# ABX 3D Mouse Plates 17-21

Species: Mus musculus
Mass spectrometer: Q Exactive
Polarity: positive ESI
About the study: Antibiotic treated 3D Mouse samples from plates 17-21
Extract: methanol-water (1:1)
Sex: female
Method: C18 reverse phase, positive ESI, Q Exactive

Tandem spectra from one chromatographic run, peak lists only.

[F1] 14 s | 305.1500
122.9244 100
169.9856 90
237.0697 27
191.0770 13
106.9504 12
90.9764 8
236.9062 8
291.2903 6
245.2021 6
66.9135 5
128.0828 5

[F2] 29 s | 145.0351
122.0191 100
103.0542 21
84.9597 18
97.0076 8
126.9553 8
121.9661 5
104.0087 4
78.9971 3
102.9700 3
104.0575 2
72.0808 2

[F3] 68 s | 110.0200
87.0041 100
77.9991 20
69.9342 14
90.9475 11
72.9374 10
96.0093 5
81.0702 5
81.0337 4
73.9379 3
88.0047 3
70.9421 3
90.9546 2
70.8880 2
75.0017 2

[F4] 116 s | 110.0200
87.0040 100
77.9988 20
69.9343 11
81.0699 7
88.0042 7
72.9373 5
90.9474 5
96.0092 4
67.0545 4
79.0544 3
68.9626 3
97.0098 3
81.0337 3
101.0254 3
53.0392 2

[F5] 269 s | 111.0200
88.0043 100
70.9581 56
97.0095 38
87.0041 34
88.9684 17
70.9421 16
89.0018 14
69.9343 13
77.9990 8
98.0071 8
55.9349 8
88.9524 6
55.0548 3

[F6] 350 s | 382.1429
293.1350 100
209.1143 93
72.9373 42
55.9349 36
207.0993 33
245.0460 22
84.0840 19

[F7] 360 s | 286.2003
268.1905 100
194.1538 79
286.1989 58
56.0500 50
81.0699 27
67.0546 21
69.0699 14
70.0288 10
149.1319 10
269.1739 9
93.0697 9
212.1645 9
250.1813 9
110.0961 9
95.0854 8
109.1006 7
175.1487 7
105.0695 6

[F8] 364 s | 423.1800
349.1454 100
367.1557 36
350.1500 16
368.1577 6
72.9373 5
281.0990 4
245.0470 4
423.1838 4
90.9481 3
269.1338 3
134.9408 2
250.1100 2
67.0545 2
181.9951 2
331.1396 2

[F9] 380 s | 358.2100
335.1885 100
317.1777 72
353.1987 19
335.2258 6
336.1909 4
303.1929 4
154.8978 3
111.9047 3

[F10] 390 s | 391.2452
391.2448 100
351.1455 15
351.1847 11
350.1497 9
369.1954 8
229.0746 7
333.1729 4
349.1436 3
269.1063 3
189.0066 2
282.2241 2
217.8004 2
243.0930 2
174.9908 2
213.0798 2
231.0898 2
185.0099 2
107.0208 2

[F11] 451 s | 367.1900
303.1457 100
173.0111 57
174.9899 55
189.0059 54
116.9717 43
321.1564 41
177.0056 26
158.9948 26
285.1357 25
116.9847 24
187.0262 20
145.0147 18
339.1677 12
181.0526 11
131.0001 11
170.9951 11
199.0261 9
185.0109 9

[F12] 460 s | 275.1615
275.1607 100
107.1087 17
120.0917 17
58.9559 13

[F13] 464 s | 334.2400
334.2432 100
311.1888 24
81.0700 18
245.8353 14
279.2311 14
184.0867 13

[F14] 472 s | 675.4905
319.1945 100
337.2044 98
339.2202 69
321.2096 52
338.2082 10
395.2490 8
289.9248 6
229.9983 5
57.0419 5
184.0730 5
65.0761 5

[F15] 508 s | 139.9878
116.9718 100
57.9352 18
98.9612 8
74.0966 5
139.9876 4

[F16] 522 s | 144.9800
121.9661 100
62.9294 18
103.9555 11
144.9820 4
120.9648 2

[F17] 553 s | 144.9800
121.9661 100
62.9294 21
103.9555 12
144.9821 4

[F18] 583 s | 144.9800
121.9661 100
62.9294 22
103.9555 13
144.9820 6

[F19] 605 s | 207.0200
115.9641 100
133.9745 26
184.0025 11
165.9914 4
116.9721 3
90.8718 3

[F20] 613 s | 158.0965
158.0966 100
90.9766 19
117.9587 6
76.9332 6
124.1395 4

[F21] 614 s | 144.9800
121.9661 100
62.9294 19
103.9555 11
144.9821 5

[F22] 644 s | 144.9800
121.9661 100
62.9294 20
103.9556 12
144.9821 5

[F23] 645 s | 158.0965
158.0963 100
90.9767 26
117.9593 9
76.9337 5
149.9159 4
102.0913 4

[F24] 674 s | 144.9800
121.9661 100
62.9295 19
103.9555 12
144.9822 4

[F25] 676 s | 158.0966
158.0964 100
90.9766 33
131.0538 4
116.0864 4

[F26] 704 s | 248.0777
136.0618 100
124.0869 28
248.0771 22
192.0889 3

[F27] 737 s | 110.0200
87.0040 100
69.9342 32
77.9989 24
88.0041 11
68.9628 10
96.0091 9
70.9420 6
72.9373 6
97.0095 5
90.9477 4
86.9732 4
71.9295 3
88.9522 3
